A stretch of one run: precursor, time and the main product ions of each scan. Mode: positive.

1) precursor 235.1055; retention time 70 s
strong (>30%): 235.106 151.038
medium (5-30%): 111.053
weak (<5%): 217.121 217.157 189.090 217.084 193.084 159.116 161.095 177.126 157.100 147.115 113.963

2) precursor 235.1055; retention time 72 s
strong (>30%): 235.106 151.038
medium (5-30%): 111.053
weak (<5%): 217.121 217.086 189.091 217.159 207.101 193.087 189.164 147.117 177.091 131.974 175.113

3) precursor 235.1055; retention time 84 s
strong (>30%): 235.106 151.038
medium (5-30%): 111.053
weak (<5%): 217.158 217.122 217.086 175.112 161.096 179.107 131.974 193.124 189.091 189.127 133.967

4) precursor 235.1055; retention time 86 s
strong (>30%): 235.106 151.038
medium (5-30%): 111.053
weak (<5%): 217.158 217.122 175.074 193.086 217.085 189.128 161.096 189.091 159.115 207.053 207.101

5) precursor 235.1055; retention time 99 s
strong (>30%): 235.106 151.038
medium (5-30%): 111.053
weak (<5%): 217.085 217.122 175.111 189.126 217.159 207.053 175.074 193.085 207.100 159.116 165.091

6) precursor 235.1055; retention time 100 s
strong (>30%): 235.105 151.038
medium (5-30%): 111.053
weak (<5%): 217.085 189.090 175.111 217.158 217.122 193.121 189.127 175.074 179.106 161.095 175.147

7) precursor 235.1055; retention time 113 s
strong (>30%): 235.106 151.038
medium (5-30%): 111.053
weak (<5%): 217.158 217.123 217.086 193.122 177.127 175.112 147.116 177.089 189.127 189.163 113.962

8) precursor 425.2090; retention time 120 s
strong (>30%): 126.127 359.216 361.222
medium (5-30%): 127.131 360.221
weak (<5%): 128.134 425.214 341.208 234.097

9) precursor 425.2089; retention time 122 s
strong (>30%): 126.127 359.216 361.222
medium (5-30%): 127.131 128.134
weak (<5%): 360.219 425.212 341.207

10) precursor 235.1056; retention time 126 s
strong (>30%): 235.106 151.038
medium (5-30%): 111.053
weak (<5%): 175.112 217.123 189.127 217.159 161.096 151.075 203.071 175.075 133.101 207.101 217.197

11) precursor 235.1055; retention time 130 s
strong (>30%): 235.107 151.038
medium (5-30%): 111.053
weak (<5%): 217.122 189.127 217.086 189.090 217.159 175.148 161.132 175.111 193.122 177.091 122.981

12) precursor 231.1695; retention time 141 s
strong (>30%): 203.105 213.125 173.095 189.125 213.089 153.113 168.100 185.095 185.130 113.913 75.048 175.026 116.890 103.909

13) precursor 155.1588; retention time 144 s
strong (>30%): 155.159 121.098
medium (5-30%): 92.060 91.054 131.974
weak (<5%): 113.963 109.064 137.059 93.066 95.049

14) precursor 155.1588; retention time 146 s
strong (>30%): 155.159 121.098
medium (5-30%): 92.060 91.054
weak (<5%): 131.974 113.963 109.065 137.059 93.066

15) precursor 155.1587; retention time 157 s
strong (>30%): 155.159 121.098
medium (5-30%): 92.060 91.054
weak (<5%): 131.974 113.963 93.066 109.064

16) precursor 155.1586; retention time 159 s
strong (>30%): 155.159 121.098
medium (5-30%): 92.060 91.054
weak (<5%): 93.066 131.974 113.963

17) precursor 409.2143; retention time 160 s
strong (>30%): 126.127
medium (5-30%): 409.220 127.131 359.217 361.222 128.134
weak (<5%): 391.208 317.207 360.219

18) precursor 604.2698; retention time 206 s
strong (>30%): 315.138 312.119 190.083 193.102
medium (5-30%): 313.123 168.102
weak (<5%): 171.120 314.125 280.133 121.041 434.024 573.730 124.112 115.011

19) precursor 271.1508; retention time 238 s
strong (>30%): 165.088 195.098
medium (5-30%): 271.150
weak (<5%): 241.140

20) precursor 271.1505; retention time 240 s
strong (>30%): 165.088 271.151 195.098
weak (<5%): 241.142

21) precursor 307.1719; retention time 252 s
strong (>30%): 185.136 307.174
medium (5-30%): 262.126
weak (<5%): 265.101 279.152 261.144 275.147 264.097 153.110 105.033 85.083 247.090

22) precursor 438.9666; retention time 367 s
strong (>30%): 433.922 175.027 133.976 115.964 123.041 307.150 193.084 177.088 207.098 181.083 209.078 163.072 267.119
medium (5-30%): 195.098

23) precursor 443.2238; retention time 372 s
strong (>30%): 237.109 123.041 255.120 311.146 181.083 251.125 137.057 197.078
medium (5-30%): 183.063 195.099 197.114 295.149 223.092 239.088

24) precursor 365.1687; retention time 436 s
strong (>30%): 265.080 146.984 247.070
medium (5-30%): 305.169 321.143 164.992 305.134 193.083 203.043 307.148
weak (<5%): 277.139 221.056 235.133 291.118

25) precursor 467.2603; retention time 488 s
strong (>30%): 235.129 123.041 177.088 295.150 181.083 195.099 293.172 223.093 221.113 237.110 179.103
medium (5-30%): 137.057 279.155 335.180

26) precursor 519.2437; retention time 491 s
strong (>30%): 195.098 165.088
medium (5-30%): 177.088 207.098 163.072 250.104 239.124
weak (<5%): 220.093 519.242 271.150 283.150 241.140 206.095 220.075

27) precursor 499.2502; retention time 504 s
strong (>30%): 123.041 137.057 181.083 255.120 139.072 239.123
medium (5-30%): 369.188 237.110 183.061 251.159 295.149 177.088 255.155 121.061

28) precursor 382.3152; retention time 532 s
strong (>30%): 103.075
medium (5-30%): 294.250 346.243 121.086 281.725 346.815
weak (<5%): 119.070 347.064 302.014 349.776 259.718 353.213

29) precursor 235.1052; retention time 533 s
strong (>30%): 235.105 151.038
medium (5-30%): 111.053
weak (<5%): 152.042

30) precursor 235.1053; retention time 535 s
strong (>30%): 235.105 151.039
medium (5-30%): 111.053
weak (<5%): 152.042

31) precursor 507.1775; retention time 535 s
strong (>30%): 507.177 271.083
medium (5-30%): 259.083
weak (<5%): 314.089 335.181 447.271 425.181 277.140 123.041 193.082 235.129 393.222 335.219 293.171

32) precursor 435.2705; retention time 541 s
strong (>30%): 435.265 412.122 407.117 375.249 430.133 247.070 204.062 165.054
medium (5-30%): 263.161 361.233 277.176 377.264 321.204 389.104

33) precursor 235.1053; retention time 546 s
strong (>30%): 235.105 151.038
medium (5-30%): 111.053

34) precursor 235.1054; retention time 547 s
strong (>30%): 235.105 151.038
medium (5-30%): 111.053

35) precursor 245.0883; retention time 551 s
strong (>30%): 189.025 245.089
weak (<5%): 161.132 225.033 78.014 101.060 96.083 50.899

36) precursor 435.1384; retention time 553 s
strong (>30%): 321.142 407.117 412.122
medium (5-30%): 430.133 146.981 389.106 115.075 375.249 221.054 203.044 377.267 369.081 435.137 417.299

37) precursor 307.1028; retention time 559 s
strong (>30%): 171.074 307.104 153.102
medium (5-30%): 169.079 170.083 116.957 155.108 154.105
weak (<5%): 181.133 279.072 173.018 251.040 114.961

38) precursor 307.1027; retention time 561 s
strong (>30%): 171.074 307.104 153.102
medium (5-30%): 169.079 170.083 116.957 155.108 154.105
weak (<5%): 181.133 279.072 251.040 173.018 114.961

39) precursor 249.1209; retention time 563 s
strong (>30%): 249.123 169.079 193.121 111.053 165.054
medium (5-30%): 153.102

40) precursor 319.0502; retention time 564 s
strong (>30%): 319.050
weak (<5%): 220.123 277.002 261.144 165.054 238.133 83.084

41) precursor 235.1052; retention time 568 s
strong (>30%): 235.105 151.038
medium (5-30%): 111.053
weak (<5%): 179.106

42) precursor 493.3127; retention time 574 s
strong (>30%): 493.307
medium (5-30%): 265.176 207.135 433.287 279.191 123.041 331.258 193.082 195.098 321.202
weak (<5%): 181.081 337.233 363.245 237.109

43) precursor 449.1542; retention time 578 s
strong (>30%): 426.138 444.149 421.133
medium (5-30%): 403.122 449.160 408.126 383.097
weak (<5%): 257.062 365.086 385.110 243.047 445.167 387.321 439.142

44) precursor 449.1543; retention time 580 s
strong (>30%): 426.139 444.149 421.134
medium (5-30%): 403.123 449.156 408.128 383.097
weak (<5%): 365.087 271.077 243.047 385.112 257.063 421.023 193.083

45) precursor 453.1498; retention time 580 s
strong (>30%): 448.145 249.094
medium (5-30%): 430.134 350.178 262.101 248.086 425.130 453.148 207.047 263.109 290.134 412.120 247.043
weak (<5%): 205.032

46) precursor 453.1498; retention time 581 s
strong (>30%): 448.145 248.085
medium (5-30%): 430.134 425.130 249.093 235.078 350.177 234.070 262.101 453.151 290.133 207.047 193.031 329.050

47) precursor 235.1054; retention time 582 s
strong (>30%): 235.106 151.038
medium (5-30%): 111.053
weak (<5%): 179.106 217.158 217.122 175.111 189.126

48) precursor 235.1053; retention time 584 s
strong (>30%): 235.106 151.039
medium (5-30%): 111.053
weak (<5%): 217.195 217.122 179.106 217.158 147.116 123.116 177.089

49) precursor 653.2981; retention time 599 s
strong (>30%): 579.224 523.163 635.286
medium (5-30%): 391.069 447.132 581.241 393.085 525.174 123.041 337.023 181.083 239.047
weak (<5%): 405.084 403.736

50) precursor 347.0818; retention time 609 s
strong (>30%): 347.081
weak (<5%): 123.080 211.127 192.081 110.145 197.985 287.233 236.727 155.074 135.070 69.084 65.062

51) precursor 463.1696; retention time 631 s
strong (>30%): 435.147 458.164 440.153
medium (5-30%): 417.136 463.173 397.110 422.142 109.100
weak (<5%): 379.101 403.319 395.096 123.117 95.085 123.080

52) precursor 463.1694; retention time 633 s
strong (>30%): 435.148 440.153 458.164
medium (5-30%): 417.137 397.111 463.172 422.142
weak (<5%): 109.101 182.153 379.098 97.100 395.090 123.116 145.101

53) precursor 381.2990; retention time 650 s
strong (>30%): 381.294 95.085 265.252 97.101 109.101 83.085 81.069 135.116 121.101
medium (5-30%): 69.070 247.241 111.116 123.116 149.132

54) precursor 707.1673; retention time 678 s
strong (>30%): 707.166
medium (5-30%): 423.199 533.380 519.366 197.078 211.093 181.083 123.041 193.083 137.057 209.078
weak (<5%): 283.260 532.934 627.155

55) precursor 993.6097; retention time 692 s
strong (>30%): 993.607
medium (5-30%): 481.275 535.319 681.372 313.237 201.112 385.178 188.075
weak (<5%): 135.018 121.962 224.841 673.988 149.991 473.700

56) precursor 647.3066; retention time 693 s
strong (>30%): 225.091 243.102 114.982 226.099 113.974
medium (5-30%): 489.352 257.063 391.208 475.336 242.093 227.107 337.215 181.083 489.422

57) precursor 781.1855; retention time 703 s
strong (>30%): 781.178 682.719 472.164 423.108 347.661 695.547 375.695 554.857 137.053 214.951 484.870 73.920 635.119 189.161

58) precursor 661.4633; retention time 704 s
strong (>30%): 661.457 489.350 405.224
medium (5-30%): 195.098 467.371 489.421 561.486 547.466 123.041 601.499 109.101 383.240
weak (<5%): 284.267 529.450

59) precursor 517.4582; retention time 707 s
strong (>30%): 517.453 459.416
weak (<5%): 265.061

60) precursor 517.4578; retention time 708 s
strong (>30%): 517.458 459.416
weak (<5%): 265.061 391.197 147.141 301.700 313.069 152.074 297.901 349.380 459.355 51.017 85.085 80.112

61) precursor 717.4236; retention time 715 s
strong (>30%): 669.399 702.399 402.288 497.277
medium (5-30%): 416.303 481.246 228.147 687.404 514.236 181.120
weak (<5%): 529.465 209.077 309.120 389.124

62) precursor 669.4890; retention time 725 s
strong (>30%): 311.293 312.298 283.231 609.283 661.491 308.794 511.105 605.328 519.500 208.098 470.868 69.103 195.010 55.074

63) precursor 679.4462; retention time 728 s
strong (>30%): 549.310 511.258 605.370 493.247 495.264
medium (5-30%): 439.199 567.323 679.450 551.321 455.192 383.137 164.919 176.205 560.519

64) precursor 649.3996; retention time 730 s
strong (>30%): 537.274 387.171 363.171 593.337
medium (5-30%): 481.213 495.263 331.109 307.108 175.110 419.231 551.319
weak (<5%): 443.231 256.324 439.201

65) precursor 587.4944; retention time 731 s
strong (>30%): 587.498 569.489 499.483
medium (5-30%): 525.499
weak (<5%): 179.045 253.933 499.537 111.005 335.187 149.991 349.994 307.682 123.042 133.086

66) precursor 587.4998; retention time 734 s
strong (>30%): 587.495 569.489
medium (5-30%): 499.482 525.500 471.337
weak (<5%): 123.041 524.423 350.283 475.416 147.858 443.225 252.150 465.793 426.503

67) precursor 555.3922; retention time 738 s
strong (>30%): 315.177 314.183 313.179
medium (5-30%): 263.197
weak (<5%): 264.201 493.230 222.927 198.935 408.142 501.153 269.204 337.357 506.599 282.785

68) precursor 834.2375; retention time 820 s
strong (>30%): 299.060 239.094 355.068 167.055 357.067 301.057 359.027 300.061 356.068 91.057 361.026
medium (5-30%): 240.094 225.042 360.027

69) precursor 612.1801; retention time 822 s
strong (>30%): 357.067 239.094 355.069 91.057 299.060 301.058 356.069 167.055
medium (5-30%): 241.091 285.008 375.077 420.992 240.094 300.061

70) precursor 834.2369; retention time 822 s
strong (>30%): 299.061 239.094 355.069 167.055 357.066 359.027 356.070 300.062 301.059 225.042
medium (5-30%): 91.057 361.025 360.026 240.096

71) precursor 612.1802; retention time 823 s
strong (>30%): 357.066 239.094 355.068 356.069 299.061 91.057 301.058 167.055
medium (5-30%): 420.991 241.091 255.231 300.062 375.075 285.008

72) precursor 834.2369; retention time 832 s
strong (>30%): 299.061 239.094 355.068 357.066 167.055 301.057 359.027 356.069 300.061 91.057 225.042
medium (5-30%): 361.024 240.094 241.091

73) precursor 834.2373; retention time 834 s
strong (>30%): 299.060 355.068 239.094 167.055 357.066 301.058 300.061 356.069 359.026
medium (5-30%): 225.043 91.057 241.090 240.095 361.024

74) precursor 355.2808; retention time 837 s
strong (>30%): 355.279
medium (5-30%): 308.898 105.044 308.020 133.166 82.884 188.227 58.046 67.058 115.126

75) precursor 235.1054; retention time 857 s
strong (>30%): 235.106 151.038
medium (5-30%): 111.053
weak (<5%): 226.892 217.122 211.928 175.148 131.973 193.086 217.158 157.101 189.127 177.090 203.969

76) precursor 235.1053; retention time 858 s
strong (>30%): 235.106 151.038
medium (5-30%): 111.053
weak (<5%): 211.926 226.892 217.121 131.973 217.085 193.121 217.158 189.126 189.090 197.958 129.855

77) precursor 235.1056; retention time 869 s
strong (>30%): 235.106 151.038
medium (5-30%): 111.053
weak (<5%): 217.124 217.084 175.110 193.121 131.973 211.926 217.156 147.079 179.105 189.127 189.090

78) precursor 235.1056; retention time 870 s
strong (>30%): 235.106 151.038
medium (5-30%): 111.053
weak (<5%): 217.120 175.111 211.927 189.126 189.091 217.085 217.159 175.074 193.085 227.887 173.131

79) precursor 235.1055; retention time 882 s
strong (>30%): 235.106 151.039
medium (5-30%): 111.053
weak (<5%): 211.927 217.085 217.122 189.127 175.112 193.121 175.147 175.074 217.158 199.149 193.084

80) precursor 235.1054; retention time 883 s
strong (>30%): 235.106 151.038
medium (5-30%): 111.053
weak (<5%): 217.121 211.927 217.085 217.158 189.127 175.074 229.924 189.090 99.979 175.111 177.127

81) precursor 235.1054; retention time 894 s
strong (>30%): 235.106 151.038
medium (5-30%): 111.053
weak (<5%): 217.122 211.928 189.091 217.158 175.148 175.111 119.085 175.075 193.121 217.086 207.101

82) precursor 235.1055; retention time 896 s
strong (>30%): 235.106 151.038
medium (5-30%): 111.053
weak (<5%): 217.121 217.084 151.061 217.157 189.126 175.074 179.105 207.099 175.111 157.100 193.121

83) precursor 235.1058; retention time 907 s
strong (>30%): 235.106 151.038
medium (5-30%): 111.053
weak (<5%): 217.085 217.120 189.089 193.119 189.126 70.000 179.106 217.157 217.046 175.813 77.001

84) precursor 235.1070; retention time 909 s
strong (>30%): 235.106 151.038
medium (5-30%): 111.053
weak (<5%): 189.090 193.122 217.084 189.126 78.930 217.158 199.109 59.062 100.013 66.015 53.063

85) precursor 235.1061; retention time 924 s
strong (>30%): 235.107 151.038
medium (5-30%): 111.053
weak (<5%): 189.091 217.085 193.121 131.974 189.127 64.975 232.229 104.112 114.057

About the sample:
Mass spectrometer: LTQ Orbitrap Elite
This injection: material: sea spray aerosol on filter; run type: standard
Study: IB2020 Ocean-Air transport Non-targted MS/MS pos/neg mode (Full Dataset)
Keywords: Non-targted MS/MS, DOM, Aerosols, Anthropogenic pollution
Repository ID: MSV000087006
